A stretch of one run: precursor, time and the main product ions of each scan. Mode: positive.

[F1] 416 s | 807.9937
+++ 30-100%:
184.0728 786.5959 787.6022 788.5970
++ 10-30%:
749.5041
+ 0-10%:
185.0770 625.5206

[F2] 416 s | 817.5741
+++ 30-100%:
817.5804
++ 10-30%:
506.3604
+ 0-10%:
184.0711 447.2936 502.3391 504.3205 526.3293 603.5504 632.5682 634.5362 675.4343 759.5275 759.5853 759.5988 786.6305 787.5792 808.5867 810.5914

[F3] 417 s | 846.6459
+++ 30-100%:
788.6073 846.6440
++ 10-30%:
184.0737 787.6002

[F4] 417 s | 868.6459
+++ 30-100%:
810.5994
++ 10-30%:
184.0731 868.6492

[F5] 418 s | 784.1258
+++ 30-100%:
184.0737
+ 0-10%:
185.0771

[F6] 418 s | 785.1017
+++ 30-100%:
184.0733
+ 0-10%:
185.0751 760.5828 761.5981 782.5558 783.5728

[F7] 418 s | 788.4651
+++ 30-100%:
184.0733 185.0761
++ 10-30%:
186.0776 786.0757
+ 0-10%:
125.0001

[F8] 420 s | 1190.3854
+++ 30-100%:
786.5983 808.5792 1190.3748
++ 10-30%:
787.6024 809.5833
+ 0-10%:
184.0729 749.5087 774.5880

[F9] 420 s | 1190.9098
+++ 30-100%:
786.5980 787.5975 808.5794 809.5836
++ 10-30%:
810.5993
+ 0-10%:
184.0729 749.5053 774.5980

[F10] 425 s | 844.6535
+++ 30-100%:
786.5966
++ 10-30%:
184.0737 844.6479

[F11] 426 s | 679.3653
+++ 30-100%:
679.3661
++ 10-30%:
59.0633
+ 0-10%:
538.5132

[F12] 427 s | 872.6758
+++ 30-100%:
814.6215
++ 10-30%:
813.6147 872.6689
+ 0-10%:
184.0732

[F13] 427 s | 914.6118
+++ 30-100%:
720.5889 914.6041
++ 10-30%:
184.0739
+ 0-10%:
812.6049 815.6207

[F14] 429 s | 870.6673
+++ 30-100%:
812.6129
++ 10-30%:
184.0742 870.6660

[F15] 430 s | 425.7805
+++ 30-100%:
345.2092
+ 0-10%:
163.0191 323.2258

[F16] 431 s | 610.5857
+++ 30-100%:
59.0634 610.5855
++ 10-30%:
534.5245
+ 0-10%:
264.2689 552.5327

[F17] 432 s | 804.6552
+++ 30-100%:
746.6041
++ 10-30%:
184.0737 253.0891 804.6451
+ 0-10%:
195.0359

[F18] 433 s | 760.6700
+++ 30-100%:
184.0738
++ 10-30%:
185.0762
+ 0-10%:
742.6226 758.1985

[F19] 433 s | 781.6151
+++ 30-100%:
781.6144
++ 10-30%:
598.5496 722.5419

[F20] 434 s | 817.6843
+++ 30-100%:
184.0730 759.6317
++ 10-30%:
758.5197
+ 0-10%:
759.5535

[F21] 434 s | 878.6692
+++ 30-100%:
820.6188
++ 10-30%:
184.0724 878.6680

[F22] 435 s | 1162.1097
+++ 30-100%:
610.5826
+ 0-10%:
762.5969 784.5920 1162.1140

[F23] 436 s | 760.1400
+++ 30-100%:
184.0743
+ 0-10%:
185.0766

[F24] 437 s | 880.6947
+++ 30-100%:
822.6361
++ 10-30%:
184.0740 880.6858

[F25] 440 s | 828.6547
+++ 30-100%:
770.6010
++ 10-30%:
184.0736

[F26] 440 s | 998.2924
+++ 30-100%:
998.2802
++ 10-30%:
355.0685 371.0987 429.0877 445.1146 963.2486
+ 0-10%:
266.9991 281.0510 297.0830 341.0189 429.0633 503.0902 503.1248 519.1354 762.5930 762.6384 788.6358 995.0660

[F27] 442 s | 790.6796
+++ 30-100%:
184.0737 185.0764
++ 10-30%:
186.0782 788.0851
+ 0-10%:
124.9998

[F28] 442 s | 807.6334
+++ 30-100%:
807.6312
++ 10-30%:
624.5628 748.5554
+ 0-10%:
184.0738 579.5356 720.5530

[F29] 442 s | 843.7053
+++ 30-100%:
785.6506
++ 10-30%:
184.0735 843.6970

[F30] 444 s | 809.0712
+++ 30-100%:
184.0738 625.5695 749.5633
++ 10-30%:
748.5516 749.5013 750.5492 788.6058
+ 0-10%:
185.0759 624.5585 626.5460 721.5629 748.5984 750.5801 751.5547 784.5839 785.6487 789.6140 805.9945

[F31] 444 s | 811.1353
+++ 30-100%:
184.0738
+ 0-10%:
793.6577 809.0645

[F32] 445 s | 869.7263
+++ 30-100%:
811.6648
++ 10-30%:
184.0737

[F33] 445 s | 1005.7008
+++ 30-100%:
811.6639
++ 10-30%:
184.0724 1005.6895
+ 0-10%:
811.5880

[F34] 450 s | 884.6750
+++ 30-100%:
826.6443
+ 0-10%:
184.0735 825.6557

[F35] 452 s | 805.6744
+++ 30-100%:
805.6730
++ 10-30%:
184.0734
+ 0-10%:
664.5710 746.6061 747.6021 788.6191 796.6364

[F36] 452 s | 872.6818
+++ 30-100%:
814.6300
++ 10-30%:
184.0733

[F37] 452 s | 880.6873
+++ 30-100%:
822.6373
++ 10-30%:
184.0734 880.6864

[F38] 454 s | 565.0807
+++ 30-100%:
371.0540
++ 10-30%:
195.0363 329.0078
+ 0-10%:
310.9978 565.0781

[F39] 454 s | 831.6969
+++ 30-100%:
773.6480 831.6869
++ 10-30%:
184.0734

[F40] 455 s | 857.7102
+++ 30-100%:
799.6561
++ 10-30%:
184.0728

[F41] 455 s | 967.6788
+++ 30-100%:
773.6447 967.6666
++ 10-30%:
184.0727

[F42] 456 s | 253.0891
+++ 30-100%:
59.0631 116.9684 195.0363
++ 10-30%:
253.0889
+ 0-10%:
134.9784

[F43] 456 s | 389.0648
+++ 30-100%:
195.0362
++ 10-30%:
116.9683 371.0532
+ 0-10%:
134.9781 389.0629

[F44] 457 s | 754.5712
+++ 30-100%:
363.2868 754.5674
++ 10-30%:
392.2903 613.5538
+ 0-10%:
307.2999

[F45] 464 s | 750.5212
+++ 30-100%:
184.0734 750.5189
++ 10-30%:
185.0771 495.2694 626.5758 663.4572
+ 0-10%:
88.0771 186.0788 337.2924 339.2784 361.2704 551.3253 601.4968 601.5359 607.3659 607.4058 663.4771

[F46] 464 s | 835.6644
+++ 30-100%:
835.6616
++ 10-30%:
652.5978 776.5903

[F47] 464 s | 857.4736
+++ 30-100%:
799.6550 857.4816
++ 10-30%:
184.0736 195.0362
+ 0-10%:
652.5986 776.5833

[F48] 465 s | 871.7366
+++ 30-100%:
813.6803
++ 10-30%:
184.0741 871.7357

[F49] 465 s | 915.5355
+++ 30-100%:
253.0893 721.5062
+ 0-10%:
195.0374

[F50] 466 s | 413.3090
+++ 30-100%:
232.9832 293.0051 413.3134
++ 10-30%:
162.9473 250.9902 264.2703 404.3059
+ 0-10%:
118.9218 146.8732 148.8889 184.0643 222.0219 240.0289 311.0156 353.0244 353.0652

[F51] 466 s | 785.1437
+++ 30-100%:
184.0744
++ 10-30%:
339.2925 750.6050 759.6024
+ 0-10%:
124.9986 643.5960 782.5435

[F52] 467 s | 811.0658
+++ 30-100%:
627.5840 751.5791
++ 10-30%:
184.0736 626.5888 750.5771 752.5864
+ 0-10%:
787.6741

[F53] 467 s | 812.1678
+++ 30-100%:
184.0736 787.6671 788.6714 809.6492 810.6512 812.1641
++ 10-30%:
626.5826 652.5987 750.5789 751.5818 752.5812 776.5953 777.5964
+ 0-10%:
185.0761 627.5849 628.5928 653.6040 753.5450

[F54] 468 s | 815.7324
+++ 30-100%:
184.0743 185.0770
++ 10-30%:
186.0785
+ 0-10%:
797.6780 813.0729

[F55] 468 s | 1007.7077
+++ 30-100%:
813.6846
++ 10-30%:
184.0741 1007.7100

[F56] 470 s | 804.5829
+++ 30-100%:
804.5855
++ 10-30%:
385.2724 746.6011
+ 0-10%:
184.0732 322.3421 335.3295 420.3249 508.2827 621.4819 663.5701 745.4737 761.5424 787.6581 793.6890 794.7053 795.5776 799.6652

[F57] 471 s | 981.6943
+++ 30-100%:
787.6671
++ 10-30%:
184.0734 981.6907

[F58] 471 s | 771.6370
+++ 30-100%:
630.6172 771.6272
++ 10-30%:
612.6045
+ 0-10%:
184.0730 264.2676 753.6269

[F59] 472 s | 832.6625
+++ 30-100%:
774.6334 832.6583
+ 0-10%:
184.0736 612.6041 630.6140 670.6390 691.5965 803.1222

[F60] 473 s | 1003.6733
+++ 30-100%:
809.6494
++ 10-30%:
750.5777 1003.6807
+ 0-10%:
835.6548 986.7560

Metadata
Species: Homo sapiens
Time: about 3 weeks, before tenth ECT
Treatment: electroconvulsive therapy
Clinical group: treatment-resistant depression
Method: QTOF positive mode
Material: blood plasma
Dataset: Metabolomics Workbench ST000775 - GNPS - Michigan Biomarkers for Refractory Depression (Bluebird) metabolomics pilot study
